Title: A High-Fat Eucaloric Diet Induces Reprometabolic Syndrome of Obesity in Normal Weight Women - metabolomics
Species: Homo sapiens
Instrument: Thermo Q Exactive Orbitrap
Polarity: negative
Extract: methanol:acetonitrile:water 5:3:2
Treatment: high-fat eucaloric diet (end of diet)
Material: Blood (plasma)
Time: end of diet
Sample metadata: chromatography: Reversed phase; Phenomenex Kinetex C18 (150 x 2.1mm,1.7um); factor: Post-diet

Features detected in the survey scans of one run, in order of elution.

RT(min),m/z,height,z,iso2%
1.96,337.206,1.5e5,-,-
1.96,307.195,1.2e5,-,-
1.96,305.033,1.1e5,-,-
1.96,284.104,6.4e4,-,-
1.96,580.326,6.2e4,-,-
1.96,349.205,6.1e4,-,-
1.96,329.161,6.1e4,-,-
1.96,620.358,6.0e4,-,-
1.96,597.305,5.8e4,-,-
1.96,724.530,4.5e4,-,-
1.96,97.613,4.0e4,-,-
1.97,199.134,2.6e5,-,-
1.97,299.260,6.6e4,-,-
1.97,761.582,6.4e4,-,-
1.97,676.348,4.2e4,-,-
1.97,608.357,4.0e4,-,-
1.98,862.524,2.6e5,1,-
1.98,506.289,2.6e5,1,-
1.98,854.498,1.7e5,1,33
1.98,419.248,1.6e5,-,-
1.98,638.368,1.1e5,-,-
1.98,861.551,8.7e4,-,-
1.98,546.321,7.5e4,-,-
1.98,343.071,7.4e4,-,-
1.98,540.332,6.4e4,-,-
1.98,381.232,6.3e4,-,-
1.98,837.542,6.3e4,-,-
1.98,329.197,5.9e4,-,-
1.98,227.202,5.7e4,-,-
1.98,375.259,4.6e4,-,-
1.98,311.151,3.5e4,-,-
1.98,430.759,1.4e5,2,-
1.98,225.113,8.7e4,-,-
1.98,566.348,6.2e4,-,-
1.98,255.124,4.8e4,-,-
1.98,88.215,4.7e4,-,-
1.98,197.082,4.0e4,-,-
1.98,241.217,3.4e4,-,-
1.99,152.034,1.2e5,-,-
1.99,184.062,5.0e4,-,-
